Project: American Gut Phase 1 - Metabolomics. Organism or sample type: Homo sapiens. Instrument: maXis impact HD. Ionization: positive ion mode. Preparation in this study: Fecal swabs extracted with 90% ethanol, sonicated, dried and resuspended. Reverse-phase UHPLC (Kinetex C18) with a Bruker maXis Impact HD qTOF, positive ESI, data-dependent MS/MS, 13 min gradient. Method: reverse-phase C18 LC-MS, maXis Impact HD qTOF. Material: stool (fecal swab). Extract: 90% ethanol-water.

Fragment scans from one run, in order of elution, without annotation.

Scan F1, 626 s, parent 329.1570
M/Z;abundance (%)
90.9773;6
91.9775;5
146.0856;12
158.9685;7
238.0931;6
252.9149;5
263.0120;7
283.1409;7
291.2112;5
295.1678;4
308.8073;10
313.3344;11
327.1844;7
329.1567;100

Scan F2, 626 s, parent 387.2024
M/Z;abundance (%)
132.9821;4
283.1500;6
341.1939;12
368.1266;4
369.1962;5
385.2117;3
385.2531;30
387.1999;100

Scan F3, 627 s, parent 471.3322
M/Z;abundance (%)
136.1089;9
156.1442;5
165.1641;6
304.1948;5
306.2201;8
377.1767;5
390.9831;7
400.9749;6
408.2577;6
449.0052;5
468.3436;5
468.3791;16
469.3796;8
471.3307;100

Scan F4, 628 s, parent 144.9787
M/Z;abundance (%)
103.9546;3
121.9652;100
131.9597;12
144.9811;19

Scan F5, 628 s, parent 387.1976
M/Z;abundance (%)
216.9203;7
252.8768;6
285.1649;5
320.8997;6
339.3371;9
340.3534;4
341.2052;16
352.3611;4
371.2264;5
385.2579;55
387.1985;100

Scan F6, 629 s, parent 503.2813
M/Z;abundance (%)
357.1873;7
387.2324;5
418.9703;5
437.1980;4
440.1985;5
443.2672;4
443.3144;4
444.3401;3
447.2641;6
457.2740;14
464.9876;5
501.3443;16
501.5134;4
503.2820;100

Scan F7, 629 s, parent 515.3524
M/Z;abundance (%)
129.9841;3
136.1016;4
187.0798;3
190.0474;5
217.8463;6
239.1190;4
283.1395;3
345.1991;4
512.4100;5
513.3779;3
513.4131;5
513.4585;4
513.5080;7
515.3573;100

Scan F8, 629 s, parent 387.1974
M/Z;abundance (%)
216.9184;6
217.0780;5
320.1203;6
323.8565;6
341.1830;14
342.1963;15
343.1828;7
367.1855;5
369.2684;6
385.2184;16
385.2492;34
385.3692;6
385.4055;9
387.1993;100

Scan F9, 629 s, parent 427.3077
M/Z;abundance (%)
163.1520;6
180.8760;3
190.8948;5
190.9533;6
195.1295;3
204.0799;4
222.9807;5
258.1255;5
264.1465;4
301.0034;4
359.1527;4
361.1728;7
425.2131;3
427.3021;100

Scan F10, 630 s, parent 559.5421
M/Z;abundance (%)
87.0446;62
124.0816;30
145.0805;33
146.0858;35
203.1114;30
371.2597;28
396.7412;34
401.2464;38
493.4550;41
513.8326;34
515.3265;42
516.3194;28
557.3762;100
557.4529;43

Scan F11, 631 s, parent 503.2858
M/Z;abundance (%)
107.9670;7
169.0813;5
204.0759;7
394.2181;4
399.2268;10
455.2935;6
457.2065;5
457.2751;26
458.2843;9
459.2776;4
461.4366;5
501.1940;6
501.3397;13
503.2846;100
